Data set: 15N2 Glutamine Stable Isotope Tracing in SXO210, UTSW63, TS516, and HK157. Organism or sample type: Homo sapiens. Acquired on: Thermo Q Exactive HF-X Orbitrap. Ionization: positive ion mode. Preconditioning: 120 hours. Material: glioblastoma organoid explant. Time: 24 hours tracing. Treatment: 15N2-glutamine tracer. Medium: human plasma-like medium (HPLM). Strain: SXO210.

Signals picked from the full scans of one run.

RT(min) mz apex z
8.76 157.080 1.1e5 -
8.76 349.007 4.1e4 -
8.76 349.054 4.1e4 -
8.76 224.062 4.0e4 -
8.78 293.096 4.7e5 -
8.78 205.081 2.8e5 -
8.78 248.953 1.1e5 -
8.78 189.015 7.5e4 -
8.78 112.075 6.1e4 -
8.78 541.033 5.9e4 -
8.78 252.023 5.8e4 -
8.78 219.097 3.8e4 -
8.79 212.053 8.2e5 1
8.79 190.070 3.6e5 -
8.79 228.026 1.7e5 -
8.79 399.004 8.3e4 -
8.79 519.051 7.7e4 -
8.79 557.007 5.1e4 -
8.79 154.005 4.8e4 -
8.79 287.033 4.3e4 -
8.79 120.102 4.1e4 -
8.81 74.096 7.0e5 -
8.81 124.087 4.3e5 -
8.81 226.971 3.6e5 -
8.81 167.033 2.3e5 -
8.81 73.065 1.1e5 -
8.81 190.049 1.0e5 -
8.81 414.978 7.0e4 -
8.81 138.055 5.2e4 -
8.81 337.048 5.1e4 -
8.81 186.076 4.8e4 -
8.81 213.093 4.0e4 -
8.81 229.198 3.6e4 -
8.83 232.979 8.4e4 -
8.83 264.927 5.4e4 -
8.83 122.073 3.9e4 -
8.83 436.960 3.5e4 -
8.83 100.039 3.2e4 -
8.85 210.997 7.5e5 1
8.85 204.086 1.3e5 -
8.85 315.066 1.3e5 -
8.85 403.181 6.6e4 -
8.85 204.989 6.2e4 -
8.85 313.175 4.7e4 -
8.85 231.133 3.6e4 -
8.87 201.964 6.0e4 -
8.87 399.143 5.6e4 -
8.87 325.051 4.2e4 -
8.87 297.099 3.9e4 -
8.87 278.122 3.8e4 -
8.87 240.094 3.5e4 -
8.89 142.026 8.4e5 -
8.89 250.050 8.1e5 -
8.89 299.120 2.8e5 1
8.89 122.078 1.4e5 -
8.89 321.102 6.6e4 -
8.89 337.076 5.8e4 -
8.89 93.045 3.5e4 -
8.91 234.076 1.1e6 1
8.91 110.071 6.1e5 1
8.91 259.128 1.6e5 -
8.91 315.093 1.5e5 -
8.91 242.945 9.2e4 -
8.91 219.025 8.5e4 -
8.91 231.022 7.3e4 -
8.91 218.124 6.6e4 -
8.91 213.123 6.5e4 -
8.91 178.035 6.3e4 -
8.91 225.044 4.8e4 -
8.91 212.086 4.2e4 -
8.91 357.121 4.2e4 -
8.91 235.912 4.0e4 -
8.91 208.117 4.0e4 -
8.91 73.065 3.8e4 -
8.91 118.110 3.6e4 -
8.91 200.164 3.5e4 -
8.93 164.008 1.3e5 -
8.93 84.081 1.2e5 -
8.93 244.078 8.2e4 -
8.93 121.065 5.2e4 -
8.93 383.115 4.7e4 -
8.93 75.100 4.0e4 -
8.93 212.070 3.4e4 -
8.95 203.052 4.2e5 -
8.95 251.053 6.4e4 -
8.95 116.107 4.6e4 -
8.95 220.003 4.1e4 -
8.97 346.008 5.0e5 -
8.97 405.197 1.1e5 -
8.97 173.020 8.1e4 -
8.97 98.984 7.5e4 -
8.97 302.018 6.0e4 -
8.97 185.990 5.8e4 -
8.97 518.898 4.0e4 -
8.97 195.002 3.6e4 -
8.97 185.092 3.2e4 -
8.97 241.985 3.1e4 -
8.99 74.096 7.1e5 -
8.99 225.210 5.7e4 -
8.99 582.058 5.3e4 -
8.99 383.964 4.9e4 -
8.99 236.072 4.4e4 -
8.99 324.044 4.2e4 -
8.99 405.945 3.7e4 -
9.01 560.076 3.3e5 1
9.01 284.052 1.1e5 -
9.01 367.990 7.6e4 -
9.01 118.064 6.6e4 -
9.01 85.076 4.4e4 -
9.01 90.107 4.2e4 -
9.01 158.081 4.1e4 -
9.01 299.060 3.6e4 -
9.03 322.104 8.8e4 -
9.03 302.062 5.0e4 -
9.06 325.042 4.1e4 -
9.06 391.282 3.8e4 -
9.08 171.112 9.7e5 -
9.08 124.087 5.4e5 1
9.08 359.005 1.6e5 -
9.08 210.133 6.3e4 -
9.08 378.989 5.7e4 -
9.08 224.127 4.3e4 -
9.08 471.004 4.1e4 -
9.08 212.107 4.1e4 -
9.08 377.227 3.7e4 -
9.08 354.010 3.6e4 -
9.10 355.010 5.1e5 1
9.10 168.028 1.6e5 -
9.10 376.991 1.0e5 -
9.10 198.037 6.2e4 -
9.10 297.158 3.5e4 -
9.12 122.078 1.1e5 -
9.12 263.122 9.1e4 -
9.12 205.984 4.6e4 -
9.12 113.107 4.4e4 -
9.12 209.012 4.2e4 -
9.12 392.966 3.6e4 -
9.14 409.951 1.3e5 -
9.14 165.050 1.1e5 -
9.14 212.089 1.0e5 -
9.14 212.153 8.0e4 -
9.14 199.038 6.5e4 -
9.14 112.050 6.4e4 -
9.14 169.133 5.2e4 -
9.14 380.987 4.2e4 -
9.16 371.996 8.3e5 1
9.16 212.100 2.7e5 -
9.16 393.977 2.0e5 1
9.16 194.102 1.4e5 -
9.16 431.933 6.3e4 -
9.16 386.972 4.2e4 -
9.16 115.094 3.8e4 -
9.16 103.956 3.6e4 -
9.16 445.133 3.2e4 -
9.16 246.996 3.2e4 -
9.16 281.050 3.2e4 -
9.16 230.174 3.2e4 -
9.18 74.096 7.9e5 -
9.18 630.068 9.8e4 -
9.18 138.055 8.8e4 -
9.18 214.968 8.6e4 -
9.18 331.053 7.0e4 -
9.18 126.055 5.8e4 -
9.18 721.003 4.9e4 -
9.18 306.024 4.8e4 -
9.18 311.994 3.9e4 -
9.18 425.926 3.5e4 -
9.18 353.009 3.4e4 -
9.20 349.016 5.6e5 -
9.20 293.096 2.9e5 1
9.20 387.969 2.6e5 1
9.20 213.093 4.7e4 -
9.20 426.990 4.4e4 -
9.20 646.041 4.1e4 -
9.20 170.117 4.0e4 -
9.20 167.081 3.6e4 -
9.20 75.055 3.4e4 -
9.22 124.087 4.4e5 -
9.22 608.086 1.9e5 1
9.22 212.101 1.9e5 -
9.22 652.050 4.5e4 -
9.22 433.329 4.1e4 -
9.22 118.111 3.3e4 -
9.22 222.004 3.3e4 -
9.22 229.198 3.3e4 -
9.24 351.011 1.5e5 -
9.24 204.086 9.7e4 -
9.24 186.075 7.5e4 -
9.24 370.998 6.8e4 -
9.24 118.065 6.0e4 -
9.24 415.960 5.5e4 -
9.24 136.096 5.2e4 -
9.24 230.942 5.1e4 -
9.24 620.097 4.8e4 -
9.24 206.066 4.4e4 -
9.24 212.104 4.3e4 -
9.24 160.096 4.0e4 -
9.24 224.112 3.5e4 -
9.24 236.148 3.5e4 -
9.24 194.997 3.3e4 -
9.24 400.242 3.3e4 -
9.26 74.096 9.2e5 -
9.26 190.011 4.7e4 -
9.26 73.028 3.7e4 -
9.26 129.102 3.5e4 -
9.26 127.086 3.3e4 -
9.28 356.068 4.1e4 -
9.28 166.086 3.5e4 -
9.30 225.209 9.4e4 -
9.30 212.001 4.1e4 -
9.30 155.154 3.4e4 -
9.31 262.110 8.0e4 -
9.31 122.090 4.2e4 -
9.33 322.908 6.3e4 -
9.33 349.053 4.9e4 -
9.33 72.081 3.3e4 -
9.35 259.092 5.9e4 -
9.35 264.927 4.1e4 -
9.37 266.172 4.0e4 -
9.37 428.034 3.2e4 -
9.39 181.028 5.7e5 -
9.39 74.060 4.4e5 -
9.39 97.028 4.1e4 -
9.39 142.097 3.8e4 -
9.39 236.148 3.7e4 -
9.39 123.079 3.5e4 -
9.39 313.992 3.3e4 -
9.39 389.229 3.2e4 -
9.39 416.859 3.2e4 -
9.41 74.096 1.1e6 -
9.41 228.231 4.4e4 -
9.41 158.081 4.4e4 -
9.41 188.128 3.3e4 -
9.43 124.087 5.7e5 -
9.43 88.076 3.8e4 -
9.43 360.995 3.6e4 -
9.43 420.316 3.3e4 -
9.43 209.012 3.2e4 -
9.45 137.045 5.0e4 -
9.45 199.001 3.9e4 -
9.45 366.026 3.7e4 -
9.47 78.956 2.2e5 -
9.47 109.028 1.4e5 -
9.47 349.006 1.3e5 -
9.47 263.086 8.4e4 -
9.47 118.084 5.4e4 -
9.47 320.973 4.4e4 -
9.47 245.076 3.7e4 -
9.49 285.068 8.0e4 -
9.49 305.016 7.9e4 -
9.49 372.103 5.5e4 -
9.49 98.071 4.8e4 -
9.51 74.096 1.0e6 -
9.51 305.000 8.2e4 -
9.51 195.122 5.6e4 -
9.51 225.015 3.8e4 -
9.53 243.025 1.8e5 -
9.53 283.018 1.3e5 -
9.53 261.036 8.9e4 -
9.53 208.117 4.2e4 -
9.53 278.062 4.0e4 -
9.53 386.154 3.2e4 -
9.53 209.153 3.1e4 -
9.55 242.641 9.0e4 -
9.55 298.991 4.5e4 -
9.57 94.929 1.1e5 -
9.57 194.997 3.9e4 -
9.57 252.048 3.5e4 -
9.59 403.177 9.3e4 -
9.59 103.061 4.5e4 -
9.59 313.028 4.4e4 -
9.59 237.015 3.8e4 -
9.59 273.036 3.3e4 -
9.59 318.936 3.1e4 -
9.60 286.989 1.1e5 -
9.60 302.962 8.3e4 -
9.60 219.004 4.6e4 -
9.60 241.154 3.8e4 -
9.60 239.138 3.5e4 -
9.60 162.899 3.3e4 -
9.60 225.060 3.3e4 -
9.62 212.037 6.4e4 -
9.62 427.093 5.8e4 -
9.62 158.922 4.8e4 -
9.62 239.148 3.8e4 -
9.62 166.086 3.6e4 -
9.64 122.107 5.7e4 -
9.66 114.091 7.2e5 -
9.66 448.118 5.9e4 -
9.66 118.083 5.5e4 -
9.66 118.065 4.4e4 -
9.68 90.091 1.1e6 -
9.68 112.895 3.8e4 -
9.68 88.087 3.1e4 -
9.70 370.120 4.0e4 -
9.72 372.102 7.0e4 -
9.72 235.079 3.2e4 -
9.74 89.071 1.7e5 -
9.74 73.028 3.3e4 -
9.76 152.047 7.0e4 -
9.76 83.062 3.2e4 -
9.76 260.196 3.2e4 -
9.80 196.117 3.5e4 -
9.84 76.076 1.9e5 -
9.84 131.117 1.2e5 -
9.84 122.079 1.0e5 -
9.84 122.078 8.1e4 -
9.84 405.007 7.4e4 -
9.84 284.221 3.5e4 -
9.84 584.086 3.4e4 -
9.86 150.115 6.0e4 -
9.86 298.992 5.8e4 -
9.86 139.111 3.2e4 -
9.88 127.039 1.8e5 -
9.88 225.015 1.7e5 -
9.88 98.984 1.4e5 -
9.88 278.062 1.0e5 -
9.88 304.999 8.6e4 -
9.88 364.064 8.6e4 -
9.88 320.973 7.8e4 -
9.88 207.005 6.8e4 -
9.88 360.995 5.3e4 -
9.88 155.081 4.4e4 -
9.88 118.064 3.8e4 -
9.90 124.087 4.9e5 -
9.90 283.017 2.1e5 -
9.90 118.089 5.9e4 -
9.90 74.060 5.9e4 -
9.90 184.919 3.5e4 -
9.90 115.094 3.3e4 -
9.91 375.007 3.8e4 -
9.91 344.226 3.5e4 -
9.93 250.177 6.3e4 -
9.95 122.078 1.1e5 -
9.95 133.133 7.9e4 -
9.95 338.882 6.9e4 -
9.95 372.070 6.3e4 -
9.95 172.115 5.4e4 -
9.95 180.903 3.6e4 -
9.97 146.980 4.5e5 -
9.97 128.081 6.1e4 -
9.97 126.066 3.5e4 -
9.97 240.094 3.5e4 -
9.97 278.902 3.5e4 -
9.97 416.860 3.3e4 -
9.99 118.065 4.5e4 -
10.01 139.122 6.3e4 -
10.01 122.089 3.1e4 -
10.03 403.182 6.7e4 -
10.03 320.872 4.3e4 -
10.03 213.093 4.2e4 -
10.03 391.282 3.9e4 -
10.03 112.895 3.8e4 -
10.03 297.099 3.2e4 -
10.05 122.084 1.3e5 -
10.05 448.119 4.6e4 -
10.05 158.081 4.0e4 -
10.05 141.065 3.8e4 -
10.05 214.983 3.4e4 -
10.07 144.927 3.0e5 -
10.07 261.036 1.3e5 -
10.07 314.145 4.2e4 -
10.07 296.101 3.4e4 -
10.09 165.131 8.6e4 -
10.11 142.948 6.3e4 -
10.11 590.423 4.0e4 -
10.13 212.088 6.4e4 -
10.13 359.027 4.5e4 -
10.13 164.929 3.3e4 -
10.13 118.065 3.3e4 -
10.15 74.096 9.1e5 -
10.15 225.210 9.1e4 -
10.15 299.060 4.7e4 -
10.15 249.122 3.4e4 -
10.17 124.087 3.1e5 -
10.17 195.122 5.9e4 -
10.17 252.023 4.0e4 -
10.17 387.148 3.8e4 -
10.17 138.066 3.7e4 -
10.19 118.084 7.2e4 -
10.19 386.155 3.4e4 -
10.21 260.906 3.5e4 -
10.23 613.156 2.9e5 1
10.23 223.063 2.4e5 -
10.23 225.042 8.3e4 -
10.23 404.174 6.4e4 -
10.23 635.137 5.5e4 -
10.23 400.886 5.0e4 -
10.23 225.060 4.6e4 -
10.23 347.334 3.2e4 -
10.24 225.211 7.8e4 -
10.24 104.992 6.9e4 -
10.24 116.107 5.3e4 -
10.24 138.055 3.4e4 -
10.26 118.122 1.2e6 -
10.26 171.112 6.9e5 -
10.26 149.023 6.8e5 -
10.26 124.087 4.3e5 -
10.26 212.152 5.7e4 -
10.26 244.932 4.6e4 -
